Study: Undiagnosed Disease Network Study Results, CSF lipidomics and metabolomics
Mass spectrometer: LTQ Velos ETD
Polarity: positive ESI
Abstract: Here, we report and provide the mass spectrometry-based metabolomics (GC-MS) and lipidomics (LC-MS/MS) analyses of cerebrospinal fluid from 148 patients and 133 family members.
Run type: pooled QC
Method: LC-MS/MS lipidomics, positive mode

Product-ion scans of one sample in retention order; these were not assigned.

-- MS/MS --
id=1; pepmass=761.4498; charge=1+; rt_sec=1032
        mass    Rel. Int.
     461.291          100
     495.155           16
     705.384           17

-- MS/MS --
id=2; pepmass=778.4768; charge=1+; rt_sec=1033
        mass    Rel. Int.
     595.423           11
     719.377           72
     720.561            7
     742.952            5
     743.675            6
     760.538           10
     761.516          100
     769.878            3

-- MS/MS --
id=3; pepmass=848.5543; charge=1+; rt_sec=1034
        mass    Rel. Int.
     761.490          100
     788.411            3
     789.643            8
     790.492            6
     830.492            4
     831.665            5

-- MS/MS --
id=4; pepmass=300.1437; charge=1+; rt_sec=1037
        mass    Rel. Int.
     106.104            7
     195.810           14
     198.977            8
     203.082            9
     240.066           19
     241.027            6
     241.976           12
     245.154            9
     254.192           12
     256.139           15
     258.874           12
     272.264            5
     282.124           61
     283.164          100
     291.837           10

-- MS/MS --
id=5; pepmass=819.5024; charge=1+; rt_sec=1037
        mass    Rel. Int.
      94.112            4
     120.966           14
     171.129            5
     184.073            9
     195.041           17
     319.285            5
     386.163            6
     389.305            8
     439.126           26
     461.301          100
     473.681            5
     481.173            5
     485.707            5
     495.191           40
     596.696            6
     726.061            6
     761.446            7

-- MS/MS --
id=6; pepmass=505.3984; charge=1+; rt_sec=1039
        mass    Rel. Int.
     223.153            6
     309.253            6
     320.086            6
     321.185            7
     374.049            6
     385.245           21
     386.764            7
     389.426            6
     437.007            9
     444.859           10
     447.173           12
     448.133            6
     467.190           14
     469.391           20
     482.940           25
     486.872           12
     487.678           58
     488.503           54
     492.101           15
     496.814           42
     497.479           26
     505.406          100

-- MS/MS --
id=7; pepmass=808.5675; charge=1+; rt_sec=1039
        mass    Rel. Int.
     184.015           48
     222.018           13
     341.018            5
     366.145            3
     425.140            6
     477.246            8
     478.271            5
     537.249           52
     550.279            5
     606.382           17
     620.399           14
     621.397           85
     622.390            7
     648.423           10
     649.445           26
     650.397          100
     666.396           54
     762.537           35

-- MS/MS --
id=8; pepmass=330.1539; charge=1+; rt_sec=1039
        mass    Rel. Int.
     145.104           13
     186.058           21
     258.097            2
     330.155          100

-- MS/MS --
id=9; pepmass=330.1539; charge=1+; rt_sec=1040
        mass    Rel. Int.
     145.148           27
     185.999          100
     187.145            6
     189.188            6
     199.097            5
     207.151           10
     213.122            5
     218.214            5
     237.133            5
     255.283            6
     256.261            8
     258.063           19
     268.300           35
     270.276           48
     271.238            7
     273.259            7
     274.272            5
     285.261            6
     293.834            6
     311.223           32
     312.219           26
     313.184           12

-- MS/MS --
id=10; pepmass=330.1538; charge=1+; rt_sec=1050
        mass    Rel. Int.
      73.092            8
     130.150            8
     137.075            4
     145.112           23
     172.184            3
     186.101          100
     187.034            5
     207.132           13
     213.205            5
     237.173            6
     238.287            6
     254.201            5
     256.225           17
     257.150            4
     258.025           13
     262.103            4
     269.334           14
     270.222           21
     272.194            4
     311.201            7
     312.280           25
     313.343            6

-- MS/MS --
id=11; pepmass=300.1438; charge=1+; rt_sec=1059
        mass    Rel. Int.
      88.120            5
     157.075            5
     167.188            9
     168.203           11
     200.148           33
     210.202           20
     229.261           25
     239.984            7
     240.847            6
     241.978           23
     244.160           10
     245.251           14
     265.127            5
     271.255           44
     281.287           11
     282.151           82
     283.170          100
     291.100           11

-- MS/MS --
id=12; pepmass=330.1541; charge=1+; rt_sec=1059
        mass    Rel. Int.
     138.040            5
     145.190           37
     165.169            5
     185.971          100
     186.996            9
     207.219           14
     237.209           10
     254.234           14
     256.198            6
     258.019           27
     265.087            4
     268.319           53
     269.292           13
     270.239           40
     271.070            8
     289.221            6
     292.010            7
     295.210            4
     306.863            3
     312.236           51
     313.160           20

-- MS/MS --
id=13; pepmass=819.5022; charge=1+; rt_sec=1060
        mass    Rel. Int.
     184.075            4
     313.123            4
     369.181            7
     439.127           35
     447.286            7
     495.190           66
     579.383            4
     635.442          100
     761.456           10

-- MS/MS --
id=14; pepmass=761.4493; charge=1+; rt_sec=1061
        mass    Rel. Int.
     147.117            3
     181.026           18
     195.042            4
     283.109            5
     313.120           34
     369.182           31
     383.065            3
     439.128           74
     447.287           29
     495.191           65
     579.381            4
     635.443          100
     636.450            5

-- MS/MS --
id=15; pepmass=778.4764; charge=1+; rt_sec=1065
        mass    Rel. Int.
     107.962           10
     146.981          100
     147.155           10
     184.073           18
     190.878           11
     351.948           10
     521.766           10
     532.503           10
     573.482           29
     595.470           88
     645.483           13
     659.363           10
     682.137           11
     719.456           19

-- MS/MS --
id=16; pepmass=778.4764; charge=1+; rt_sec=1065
        mass    Rel. Int.
     595.399           17
     662.774            3
     710.613            3
     719.428          100
     720.533            6
     743.587            8
     760.638            7
     761.520           15

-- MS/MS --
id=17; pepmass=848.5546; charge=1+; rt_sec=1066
        mass    Rel. Int.
     761.381          100
     762.106            3
     788.430            4
     789.482            4
     790.501            6
     831.414            4

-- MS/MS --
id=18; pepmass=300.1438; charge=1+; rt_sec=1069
        mass    Rel. Int.
     153.150            7
     165.170           15
     170.182           12
     186.180            9
     199.105            9
     212.243            6
     225.179            4
     228.216            4
     240.096           15
     243.027            4
     244.212           11
     253.247            8
     254.195            8
     259.098            3
     267.278            7
     272.294            5
     280.949            6
     282.249           54
     283.233          100

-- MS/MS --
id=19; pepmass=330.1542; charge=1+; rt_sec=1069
        mass    Rel. Int.
     137.146            6
     145.171           23
     173.095            5
     186.028          100
     203.225            5
     207.167           39
     220.201            6
     229.167            7
     238.254            5
     256.102            9
     258.121           16
     267.278            8
     268.258           42
     269.251           20
     270.184           38
     270.871           18
     272.170           12
     293.857           16
     294.853            7
     311.107           19
     312.156           48
     313.176           33

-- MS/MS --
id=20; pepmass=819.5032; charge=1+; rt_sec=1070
        mass    Rel. Int.
     184.072            9
     202.173            5
     227.281            5
     239.200            5
     301.826            5
     309.989            4
     333.986            5
     374.048            5
     381.426            5
     439.128           41
     464.958            6
     495.191           64
     501.940            6
     635.443          100
     702.887            6
     761.453            9
     814.790            5

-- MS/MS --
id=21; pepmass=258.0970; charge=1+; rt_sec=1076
        mass    Rel. Int.
      60.045            7
     125.105           31
     135.093           15
     168.170            7
     186.077           24
     196.167            7
     197.905           25
     199.047           31
     200.176            9
     201.204           29
     202.042            5
     212.241           11
     213.149           17
     215.971           25
     216.975           28
     220.273           10
     226.205            6
     230.178            6
     237.199           10
     239.101           26
     240.094          100
     241.160           91

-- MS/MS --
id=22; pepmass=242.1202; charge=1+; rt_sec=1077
        mass    Rel. Int.
     143.163            4
     149.132            7
     165.025            8
     182.172          100
     183.127           43
     197.133            9
     197.806            4
     200.091           27
     207.120            5
     208.174            8
     212.230           17
     224.176           73
     225.067           24

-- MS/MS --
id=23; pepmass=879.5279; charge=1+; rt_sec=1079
        mass    Rel. Int.
     181.026           13
     283.110            4
     313.121           22
     314.124            3
     369.183           34
     370.187            7
     391.225           23
     392.229            5
     523.320            4
     557.208           29
     558.211            8
     579.382          100
     580.386           36
     581.389            5
     613.270           56
     614.274           19
     669.333           29
     670.338           11

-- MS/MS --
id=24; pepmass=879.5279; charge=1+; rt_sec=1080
        mass    Rel. Int.
     579.078           10
     579.730          100
     613.314           17
     669.407           40
     670.263            8
     823.522           36
     824.387            8

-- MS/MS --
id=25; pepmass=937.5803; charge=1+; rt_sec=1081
        mass    Rel. Int.
     311.255            3
     557.257            3
     613.170            4
     625.104            4
     653.599            5
     667.436            4
     694.386            4
     721.389           10
     778.490            6
     821.731            4
     823.461            4
     852.565            7
     877.795            3
     878.683           17
     879.592          100
     880.749           13
     892.863            7
     905.546            4
     919.629           10
     923.955            4

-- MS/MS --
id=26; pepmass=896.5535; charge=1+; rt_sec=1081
        mass    Rel. Int.
     283.194            4
     596.484           44
     611.430           46
     720.534           14
     778.537           44
     779.341            6
     780.385           25
     781.362            8
     823.638            4
     836.425           10
     838.555           88
     839.522           15
     840.511            6
     842.880            3
     846.551            7
     853.726            6
     858.552            4
     860.329            7
     861.523            5
     877.993            9
     879.491          100

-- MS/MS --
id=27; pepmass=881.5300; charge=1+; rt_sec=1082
        mass    Rel. Int.
     181.026           12
     313.120           16
     314.123           11
     315.126            4
     369.182           21
     370.186           22
     371.188           10
     391.224           15
     392.228           16
     393.230            6
     557.207           11
     558.210           24
     559.212           18
     579.381           34
     580.384           95
     581.387          100
     613.268           17
     614.272           52
     615.275           50
     669.331            7
     670.335           27
     671.338           34

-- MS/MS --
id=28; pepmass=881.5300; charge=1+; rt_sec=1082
        mass    Rel. Int.
     579.513           46
     580.432          100
     581.352           64
     613.263            4
     614.276            9
     615.271            6
     669.423            9
     670.376           24
     671.337           19
     823.583            3
     824.526           24
     825.493           26

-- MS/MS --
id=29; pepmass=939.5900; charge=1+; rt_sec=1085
        mass    Rel. Int.
     478.381            3
     669.269            5
     670.140            3
     711.300            3
     712.169            4
     728.601            3
     729.607            6
     743.458            4
     807.637            3
     823.655            8
     824.686            6
     844.467            4
     879.029            5
     879.635           41
     880.563          100
     881.607           47
     888.491           17
     889.556           12
     901.588            3
     902.614            6
     911.433            5
     921.838            9

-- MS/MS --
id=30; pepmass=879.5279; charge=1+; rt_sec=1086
        mass    Rel. Int.
     181.026            7
     313.120           14
     369.182           24
     391.224           16
     557.206           23
     579.381          100
     613.268           53
     669.331           30
